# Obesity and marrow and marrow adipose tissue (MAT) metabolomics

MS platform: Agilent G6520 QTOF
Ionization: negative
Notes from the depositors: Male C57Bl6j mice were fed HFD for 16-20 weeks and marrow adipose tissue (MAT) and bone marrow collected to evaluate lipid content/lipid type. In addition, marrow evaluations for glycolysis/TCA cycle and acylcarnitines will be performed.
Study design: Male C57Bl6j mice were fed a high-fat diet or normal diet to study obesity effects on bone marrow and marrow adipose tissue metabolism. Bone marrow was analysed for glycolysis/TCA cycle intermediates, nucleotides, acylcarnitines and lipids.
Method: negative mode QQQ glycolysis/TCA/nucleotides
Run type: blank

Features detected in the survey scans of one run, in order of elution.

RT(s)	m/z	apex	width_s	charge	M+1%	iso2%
1548	209.936	6.0e2	16	-	-	-
1548	268.904	5.1e2	11	-	-	-
1548	253.019	3.8e2	8	-	-	-
1552	289.911	8.0e2	34	-	-	-
1552	440.873	5.4e2	31	-	-	-
1552	594.779	4.4e2	24	-	-	-
1554	155.947	7.3e2	12	-	-	-
1556	473.848	4.2e2	24	-	-	-
1556	536.810	3.5e2	13	-	-	-
1558	268.901	6.0e2	20	-	-	-
1558	463.270	5.7e2	18	-	-	-
1558	518.854	4.0e2	13	-	-	-
1558	462.270	3.5e2	14	-	-	-
1559	325.020	5.8e2	32	-	-	-
1559	209.933	4.9e2	8	-	-	-
1559	444.867	4.2e2	18	-	-	-
1561	313.907	6.4e2	37	-	-	-
1561	268.905	6.4e2	6	-	-	-
1561	475.845	5.9e2	13	-	-	-
1561	162.840	4.7e2	13	-	-	-
1563	260.920	4.7e2	31	-	-	-
1563	367.889	3.9e2	9	-	-	-
1565	490.802	6.2e2	33	-	-	-
1565	578.817	4.8e2	18	-	-	-
1567	290.905	5.3e2	44	-	-	-
1568	257.930	5.9e2	8	-	-	-
1568	346.878	4.6e2	18	-	-	-
1568	444.867	4.1e2	7	-	-	-
1570	594.776	3.5e2	7	-	-	-
1572	397.869	7.7e2	19	-	-	-
1572	209.935	7.3e2	10	-	-	-
1572	268.901	5.4e2	18	-	-	-
1572	332.916	4.5e2	11	-	-	-
1572	578.819	4.1e2	10	-	-	-
1573	398.867	5.0e2	6	-	-	-
1574	442.870	7.9e2	74	-	-	-
1574	456.834	6.5e2	49	-	-	-
1574	346.883	4.7e2	14	-	-	-
1574	501.267	4.1e2	13	-	-	-
1575	279.233	3.9e2	9	-	-	-
1576	440.877	5.3e2	37	-	-	-
1578	371.871	7.5e2	57	-	-	-
1578	395.868	6.9e2	19	-	-	-
1578	276.932	5.1e2	32	-	-	-
1578	535.817	4.7e2	16	-	-	-
1579	162.839	6.1e2	26	-	-	-
1581	476.844	5.6e2	22	-	-	-
1581	289.906	5.2e2	6	-	-	-
1581	518.850	4.0e2	16	-	-	-
1584	191.019	7.9e2	8	-	-	-
1584	535.810	4.8e2	49	-	-	-
1584	176.048	4.4e2	8	-	-	-
1585	463.264	5.3e2	9	-	-	-
1585	444.867	4.3e2	22	-	-	-
1586	332.922	4.4e2	14	-	-	-
1587	338.897	8.0e2	48	-	-	-
1588	367.889	4.3e2	22	-	-	-
1591	313.913	5.3e2	9	-	-	-
1591	462.269	4.3e2	7	-	-	-
1592	291.090	4.5e2	16	-	-	-
1594	463.271	8.3e2	8	-	-	-
1594	162.842	7.9e2	9	-	-	-
1594	259.921	6.4e2	9	-	-	-
1597	371.869	5.7e2	24	-	-	-
1602	338.901	6.2e2	19	-	-	-
1602	94.981	6.0e2	31	-	-	-
1602	332.919	5.2e2	14	-	-	-
1602	440.872	5.1e2	11	-	-	-
1602	156.945	4.3e2	18	-	-	-
1603	325.019	7.7e2	18	-	-	-
1603	289.910	7.1e2	19	-	-	-
1603	290.907	6.7e2	27	-	-	-
1604	412.830	6.1e2	17	-	-	-
1604	531.296	3.7e2	8	-	-	-
1605	372.872	6.2e2	13	-	-	-
1606	313.909	3.9e2	11	-	-	-
1607	477.269	5.4e2	14	-	-	-
1607	460.238	3.8e2	9	-	-	-
1608	418.230	4.2e2	8	-	-	-
1609	401.201	5.9e2	8	-	-	-
1610	635.355	4.8e2	7	-	-	-
1611	279.232	7.8e2	11	-	-	-
1611	257.929	7.4e2	23	-	-	-
1611	276.931	4.9e2	17	-	-	-
1611	313.906	4.6e2	10	-	-	-
1611	506.297	3.8e2	9	-	-	-
1613	367.889	5.0e2	13	-	-	-
1613	398.863	4.1e2	5	-	-	-
1614	515.284	8.3e2	15	-	-	-
1614	499.279	4.8e2	11	-	-	-
1614	485.274	4.4e2	9	-	-	-
1614	546.315	3.9e2	7	-	-	-
1615	136.936	5.9e2	45	-	-	-
1616	279.237	6.5e2	8	-	-	-
1617	346.879	7.7e2	38	-	-	-
1617	579.328	4.4e2	13	-	-	-
1617	591.340	4.2e2	9	-	-	-
1617	402.999	4.0e2	11	-	-	-
1617	661.374	3.9e2	27	-	-	-
1617	430.834	3.3e2	11	-	-	-
1618	504.294	8.1e2	16	-	-	-
1618	473.275	6.8e2	16	-	-	-
1618	412.825	5.0e2	9	-	-	-
1618	418.237	4.2e2	10	-	-	-
1618	516.290	4.0e2	12	-	-	-
1619	327.017	6.6e2	15	-	-	-
1619	544.307	5.3e2	9	-	-	-
1619	471.262	4.7e2	9	-	-	-
1620	486.256	7.0e2	56	-	-	-
1620	130.088	5.5e2	43	-	-	-
1621	289.912	8.3e2	40	-	-	-
1621	529.294	7.5e2	24	-	-	-
1621	256.237	7.4e2	22	-	-	-
1621	418.231	5.9e2	39	-	-	-
1621	270.901	5.8e2	18	-	-	-
1621	673.345	4.2e2	15	-	-	-
1622	330.917	6.9e2	14	-	-	-
1622	259.925	5.8e2	31	-	-	-
1622	727.361	4.9e2	17	-	-	-
1622	253.022	4.9e2	23	-	-	-
1623	635.361	7.6e2	21	-	-	-
1623	446.240	7.2e2	16	-	-	-
1623	581.364	3.8e2	9	-	-	-
1623	372.870	3.4e2	11	-	-	-
1624	671.339	7.7e2	39	-	-	-
1624	257.927	7.3e2	32	-	-	-
1624	663.347	4.8e2	4	-	-	-
1624	447.266	4.3e2	20	-	-	-
1625	444.973	8.1e2	22	-	-	-
1625	637.339	7.4e2	26	-	-	-
1625	449.293	7.2e2	38	-	-	-
1625	176.044	6.1e2	20	-	-	-
1625	174.061	4.6e2	5	-	-	-
1625	581.347	4.1e2	14	-	-	-
1625	500.276	3.3e2	14	-	-	-
1626	532.321	7.1e2	14	-	-	-
1626	348.876	5.0e2	33	-	-	-
1626	261.060	5.0e2	25	-	-	-
1626	344.985	4.8e2	8	-	-	-
1626	494.976	4.7e2	7	-	-	-
1626	639.320	3.8e2	6	-	-	-
1627	371.867	4.7e2	21	-	-	-
1627	199.170	4.4e2	21	-	-	-
1627	729.365	3.5e2	13	-	-	-
1628	491.274	7.2e2	23	-	-	-
1628	480.970	6.2e2	14	-	-	-
1628	345.093	6.0e2	7	-	-	-
1628	588.959	5.6e2	12	-	-	-
1628	309.103	5.3e2	23	-	-	-
1628	432.264	3.9e2	18	-	-	-
1628	471.267	3.5e2	13	-	-	-
1629	477.274	6.0e2	19	-	-	-
1629	591.333	5.8e2	26	-	-	-
1629	164.837	4.2e2	36	-	-	-
1630	199.805	6.3e2	34	-	-	-
1630	516.297	5.3e2	8	-	-	-
1630	416.269	5.1e2	25	-	-	-
1631	681.350	5.6e2	34	-	-	-
1631	341.032	4.2e2	11	-	-	-
1631	488.966	3.9e2	11	-	-	-
1632	531.310	6.9e2	49	-	-	-
1632	591.341	5.1e2	47	-	-	-
1632	134.894	5.0e2	16	-	-	-
1632	375.191	3.7e2	6	-	-	-
1633	517.282	6.9e2	28	-	-	-
1633	155.947	6.5e2	96	-	-	-
1633	475.289	5.3e2	4	-	-	-
1633	408.282	5.2e2	46	-	-	-
1633	605.344	4.8e2	16	-	-	-
1633	617.353	4.8e2	13	-	-	-
1633	419.279	4.7e2	18	-	-	-
1633	458.232	3.6e2	20	-	-	-
1633	276.934	3.3e2	9	-	-	-
1634	394.978	7.0e2	31	-	-	-
1634	472.251	7.0e2	45	-	-	-
1634	579.335	4.9e2	16	-	-	-
1635	180.991	6.8e2	41	-	-	-
1635	416.275	4.7e2	5	-	-	-
1635	514.292	4.4e2	11	-	-	-
1635	494.971	4.0e2	7	-	-	-
1635	664.341	3.6e2	38	-	-	-
1636	327.017	7.5e2	26	-	-	-
1636	390.256	6.1e2	16	-	-	-
1636	259.922	6.1e2	12	-	-	-
1636	130.993	6.0e2	49	-	-	-
1636	459.310	3.6e2	11	-	-	-
1637	419.215	5.9e2	19	-	-	-
1638	177.041	5.1e2	12	-	-	-
1638	636.356	3.2e2	14	-	-	-
1639	253.218	7.8e2	23	-	-	-
1639	261.057	6.6e2	18	-	-	-
1639	499.288	6.2e2	9	-	-	-
1639	727.361	5.8e2	71	-	-	-
1639	282.253	5.3e2	14	-	-	-
1640	293.180	6.1e2	12	-	-	-
1641	446.235	5.8e2	8	-	-	-
1641	581.359	5.0e2	6	-	-	-
1641	420.228	4.9e2	20	-	-	-
1641	445.237	4.9e2	8	-	-	-
1641	729.355	4.3e2	18	-	-	-
